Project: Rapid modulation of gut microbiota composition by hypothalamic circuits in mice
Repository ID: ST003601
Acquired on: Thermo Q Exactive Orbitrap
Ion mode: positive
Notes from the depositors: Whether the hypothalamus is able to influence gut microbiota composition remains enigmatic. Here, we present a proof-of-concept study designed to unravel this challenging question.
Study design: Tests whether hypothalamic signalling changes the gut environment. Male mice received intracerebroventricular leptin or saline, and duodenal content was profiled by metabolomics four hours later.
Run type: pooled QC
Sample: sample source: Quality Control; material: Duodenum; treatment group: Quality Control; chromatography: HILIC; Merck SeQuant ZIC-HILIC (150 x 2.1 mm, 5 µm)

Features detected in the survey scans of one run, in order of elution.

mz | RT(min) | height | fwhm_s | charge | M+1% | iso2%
112.050 | 7.42 | 7.7e5 | 13 | - | - | -
73.076 | 7.42 | 5.5e5 | 13 | - | - | -
83.081 | 7.42 | 4.4e5 | 56 | - | - | -
499.251 | 7.42 | 3.4e5 | 10 | - | - | -
196.097 | 7.42 | 3.2e5 | 13 | - | - | -
210.112 | 7.42 | 3.1e5 | 13 | - | - | -
215.139 | 7.42 | 2.7e5 | 39 | - | - | -
152.107 | 7.42 | 2.6e5 | 13 | - | - | -
267.145 | 7.42 | 2.2e5 | 10 | - | - | -
124.076 | 7.42 | 2.1e5 | 16 | - | - | -
165.102 | 7.42 | 1.7e5 | 39 | - | - | -
387.260 | 7.42 | 1.5e5 | 23 | - | - | -
790.550 | 7.42 | 1.4e5 | 13 | - | - | -
149.046 | 7.42 | 1.0e5 | 33 | - | - | -
172.133 | 7.42 | 9.0e4 | 29 | - | - | -
82.053 | 7.42 | 8.3e4 | 79 | - | - | -
180.102 | 7.42 | 8.1e4 | 39 | - | - | -
195.088 | 7.42 | 4.6e4 | 55 | - | - | -
182.081 | 7.42 | 4.2e4 | 23 | - | - | -
204.087 | 7.47 | 1.0e6 | 10 | - | - | -
505.193 | 7.47 | 4.8e5 | 13 | - | - | -
439.291 | 7.47 | 3.0e5 | 23 | - | - | -
514.302 | 7.47 | 2.5e5 | 13 | - | - | -
218.103 | 7.47 | 1.3e5 | 16 | - | - | -
212.149 | 7.47 | 7.1e4 | 26 | - | - | -
213.123 | 7.47 | 5.5e4 | 33 | - | - | -
167.089 | 7.47 | 5.3e4 | 33 | - | - | -
144.102 | 7.53 | 1.6e6 | 16 | - | - | -
222.097 | 7.53 | 1.4e6 | 10 | - | - | -
362.209 | 7.53 | 8.7e5 | 16 | 1 | 19 | -
221.095 | 7.53 | 8.2e5 | 13 | - | - | -
332.189 | 7.53 | 2.6e5 | 16 | - | - | -
186.076 | 7.53 | 2.4e5 | 13 | - | - | -
144.066 | 7.53 | 2.0e5 | 52 | - | - | -
126.055 | 7.53 | 1.3e5 | 42 | - | - | -
124.052 | 7.53 | 6.8e4 | 33 | - | - | -
279.079 | 7.58 | 1.5e6 | 13 | 1 | 14 | -
415.291 | 7.58 | 1.4e6 | 16 | 1 | 22 | -
102.066 | 7.58 | 1.3e6 | 39 | - | - | -
118.123 | 7.58 | 9.1e5 | 16 | - | - | -
494.360 | 7.58 | 8.8e5 | 10 | - | - | -
537.320 | 7.58 | 8.6e5 | 16 | - | - | -
162.058 | 7.58 | 4.2e5 | 26 | - | - | -
532.294 | 7.58 | 3.5e5 | 20 | - | - | -
113.034 | 7.58 | 3.3e5 | 23 | - | - | -
60.081 | 7.58 | 2.9e5 | 42 | - | - | -
86.060 | 7.58 | 2.8e5 | 59 | - | - | -
514.360 | 7.58 | 2.2e5 | 33 | 1 | 35 | -
586.359 | 7.58 | 1.7e5 | 20 | - | - | -
110.060 | 7.58 | 1.3e5 | 26 | - | - | -
98.060 | 7.58 | 1.2e5 | 33 | - | - | -
300.201 | 7.58 | 1.2e5 | 59 | - | - | -
300.192 | 7.58 | 1.1e5 | 16 | - | - | -
372.310 | 7.58 | 1.1e5 | 23 | - | - | -
122.060 | 7.58 | 1.0e5 | 39 | - | - | -
114.055 | 7.58 | 7.9e4 | 33 | - | - | -
132.065 | 7.58 | 6.4e4 | 55 | - | - | -
130.159 | 7.64 | 1.5e6 | 56 | 1 | 11 | -
122.096 | 7.64 | 5.6e5 | 46 | - | - | -
413.275 | 7.64 | 5.5e5 | 20 | 1 | 20 | -
70.065 | 7.64 | 4.9e5 | 26 | - | - | -
88.039 | 7.64 | 4.0e5 | 59 | - | - | -
141.102 | 7.64 | 2.2e5 | 29 | - | - | -
232.167 | 7.64 | 1.6e5 | 10 | - | - | -
111.055 | 7.64 | 1.5e5 | 36 | - | - | -
96.044 | 7.64 | 1.4e5 | 36 | - | - | -
168.065 | 7.64 | 1.1e5 | 36 | - | - | -
158.117 | 7.64 | 9.7e4 | 33 | - | - | -
128.071 | 7.64 | 9.6e4 | 69 | - | - | -
106.052 | 7.64 | 7.7e4 | 23 | - | - | -
318.191 | 7.69 | 1.3e6 | 13 | - | - | -
318.181 | 7.69 | 1.2e6 | 13 | - | - | -
304.211 | 7.69 | 5.9e5 | 13 | - | - | -
768.553 | 7.69 | 5.4e5 | 13 | 1 | 55 | -
64.016 | 7.69 | 3.6e5 | 33 | - | - | -
348.195 | 7.69 | 3.5e5 | 16 | - | - | -
142.026 | 7.69 | 3.1e5 | 16 | - | - | -
288.191 | 7.69 | 2.8e5 | 16 | - | - | -
445.248 | 7.69 | 2.6e5 | 13 | - | - | -
171.149 | 7.69 | 2.3e5 | 56 | - | - | -
337.273 | 7.69 | 2.0e5 | 13 | - | - | -
517.330 | 7.69 | 1.9e5 | 13 | - | - | -
195.123 | 7.69 | 1.8e5 | 59 | - | - | -
101.071 | 7.69 | 1.8e5 | 92 | - | - | -
230.186 | 7.69 | 1.6e5 | 13 | - | - | -
604.315 | 7.69 | 1.3e5 | 26 | - | - | -
129.102 | 7.69 | 1.3e5 | 55 | - | - | -
139.087 | 7.69 | 1.3e5 | 56 | - | - | -
143.082 | 7.69 | 1.2e5 | 62 | - | - | -
256.175 | 7.69 | 1.1e5 | 29 | - | - | -
486.328 | 7.69 | 1.1e5 | 29 | - | - | -
233.157 | 7.69 | 1.1e5 | 20 | - | - | -
520.508 | 7.69 | 1.0e5 | 72 | - | - | -
369.351 | 7.69 | 9.9e4 | 92 | - | - | -
282.279 | 7.69 | 9.1e4 | 59 | - | - | -
123.085 | 7.69 | 8.4e4 | 49 | - | - | -
416.264 | 7.69 | 6.9e4 | 19 | - | - | -
72.044 | 7.69 | 6.6e4 | 68 | - | - | -
267.171 | 7.69 | 6.3e4 | 59 | - | - | -
507.273 | 7.75 | 1.2e6 | 13 | - | - | -
376.223 | 7.75 | 1.0e6 | 13 | 1 | 22 | -
101.060 | 7.75 | 8.2e5 | 13 | - | - | -
204.123 | 7.75 | 8.2e5 | 13 | - | - | -
508.340 | 7.75 | 7.5e5 | 13 | - | - | -
304.102 | 7.75 | 5.0e5 | 16 | - | - | -
194.048 | 7.75 | 4.0e5 | 13 | - | - | -
185.128 | 7.75 | 2.0e5 | 26 | - | - | -
159.113 | 7.75 | 1.8e5 | 13 | - | - | -
127.087 | 7.75 | 1.7e5 | 59 | - | - | -
174.127 | 7.75 | 1.5e5 | 62 | - | - | -
92.002 | 7.75 | 1.4e5 | 23 | - | - | -
152.050 | 7.75 | 1.4e5 | 36 | - | - | -
178.122 | 7.75 | 1.2e5 | 26 | - | - | -
306.279 | 7.75 | 1.2e5 | 62 | - | - | -
103.955 | 7.75 | 1.1e5 | 52 | - | - | -
93.045 | 7.75 | 7.9e4 | 62 | - | - | -
142.086 | 7.75 | 7.8e4 | 43 | - | - | -
81.025 | 7.75 | 6.6e4 | 65 | - | - | -
71.049 | 7.75 | 6.5e4 | 26 | - | - | -
109.022 | 7.75 | 5.8e4 | 33 | - | - | -
131.092 | 7.75 | 5.6e4 | 46 | - | - | -
390.299 | 7.75 | 5.4e4 | 20 | - | - | -
117.102 | 7.75 | 4.5e4 | 39 | - | - | -
233.149 | 7.80 | 1.9e6 | 13 | - | - | -
160.142 | 7.80 | 1.6e6 | 16 | - | - | -
188.128 | 7.80 | 1.4e6 | 13 | - | - | -
274.176 | 7.80 | 3.7e5 | 19 | - | - | -
371.326 | 7.80 | 2.0e5 | 16 | - | - | -
506.324 | 7.80 | 2.0e5 | 19 | - | - | -
447.262 | 7.80 | 1.9e5 | 26 | - | - | -
459.263 | 7.80 | 1.2e5 | 19 | - | - | -
526.359 | 7.80 | 1.2e5 | 19 | - | - | -
111.092 | 7.80 | 7.2e4 | 29 | - | - | -
117.066 | 7.80 | 7.2e4 | 23 | - | - | -
491.234 | 7.80 | 6.9e4 | 29 | - | - | -
92.037 | 7.80 | 5.9e4 | 72 | - | - | -
435.260 | 7.85 | 1.8e6 | 10 | - | - | -
394.179 | 7.85 | 6.7e5 | 13 | - | - | -
352.165 | 7.85 | 5.9e5 | 13 | - | - | -
267.134 | 7.85 | 4.1e5 | 10 | - | - | -
128.082 | 7.85 | 3.2e5 | 16 | - | - | -
360.201 | 7.85 | 2.6e5 | 23 | - | - | -
115.087 | 7.85 | 1.9e5 | 62 | - | - | -
211.144 | 7.85 | 1.6e5 | 16 | - | - | -
459.317 | 7.85 | 1.6e5 | 23 | - | - | -
109.076 | 7.85 | 1.5e5 | 16 | - | - | -
201.123 | 7.85 | 1.2e5 | 29 | - | - | -
500.344 | 7.85 | 1.0e5 | 33 | - | - | -
67.029 | 7.85 | 8.5e4 | 69 | - | - | -
155.118 | 7.85 | 8.3e4 | 56 | - | - | -
111.020 | 7.85 | 7.7e4 | 33 | - | - | -
212.149 | 7.85 | 7.7e4 | 16 | - | - | -
89.507 | 7.85 | 7.3e4 | 16 | - | - | -
80.037 | 7.85 | 5.4e4 | 78 | - | - | -
72.081 | 7.91 | 1.9e6 | 10 | - | - | -
316.175 | 7.91 | 1.8e6 | 13 | - | - | -
401.275 | 7.91 | 1.7e6 | 13 | 1 | 19 | -
206.045 | 7.91 | 1.6e6 | 10 | - | - | -
118.086 | 7.91 | 1.5e6 | 36 | 1 | 7 | 23
90.055 | 7.91 | 1.2e6 | 141 | - | - | -
343.295 | 7.91 | 9.2e5 | 13 | - | - | -
110.020 | 7.91 | 8.7e5 | 39 | - | - | -
138.091 | 7.91 | 6.7e5 | 13 | - | - | -
108.068 | 7.91 | 5.6e5 | 69 | - | - | -
352.320 | 7.91 | 5.5e5 | 204 | 1 | 25 | -
268.104 | 7.91 | 4.9e5 | 16 | - | - | -
67.042 | 7.91 | 4.8e5 | 81 | - | - | -
66.034 | 7.91 | 2.5e5 | 81 | - | - | -
156.138 | 7.91 | 2.3e5 | 59 | - | - | -
79.990 | 7.91 | 2.0e5 | 36 | - | - | -
121.065 | 7.91 | 2.0e5 | 29 | - | - | -
86.096 | 7.91 | 1.9e5 | 20 | - | - | -
125.071 | 7.91 | 1.7e5 | 16 | - | - | -
122.027 | 7.91 | 1.7e5 | 62 | - | - | -
138.055 | 7.91 | 1.5e5 | 13 | - | - | -
473.276 | 7.91 | 1.4e5 | 33 | - | - | -
113.071 | 7.91 | 1.2e5 | 39 | - | - | -
130.533 | 7.91 | 1.1e5 | 59 | - | - | -
134.027 | 7.91 | 9.8e4 | 23 | - | - | -
106.053 | 7.91 | 9.7e4 | 20 | - | - | -
332.206 | 7.91 | 9.6e4 | 13 | - | - | -
197.001 | 7.91 | 9.5e4 | 23 | - | - | -
139.050 | 7.91 | 9.3e4 | 16 | - | - | -
108.057 | 7.91 | 8.6e4 | 56 | - | - | -
69.045 | 7.91 | 7.7e4 | 49 | - | - | -
169.097 | 7.91 | 7.6e4 | 13 | - | - | -
131.118 | 7.91 | 6.8e4 | 62 | - | - | -
357.355 | 7.91 | 6.7e4 | 26 | - | - | -
200.128 | 7.91 | 6.6e4 | 33 | - | - | -
149.046 | 7.91 | 6.3e4 | 16 | - | - | -
147.076 | 7.91 | 4.9e4 | 23 | - | - | -
74.096 | 7.96 | 1.8e6 | 20 | - | - | -
88.076 | 7.96 | 1.4e6 | 39 | - | - | -
182.985 | 7.96 | 9.3e5 | 20 | - | - | -
79.029 | 7.96 | 5.8e5 | 85 | - | - | -
141.113 | 7.96 | 5.0e5 | 33 | - | - | -
155.081 | 7.96 | 4.9e5 | 13 | - | - | -
124.076 | 7.96 | 4.6e5 | 16 | - | - | -
350.207 | 7.96 | 4.5e5 | 26 | - | - | -
445.301 | 7.96 | 4.0e5 | 16 | 1 | 19 | -
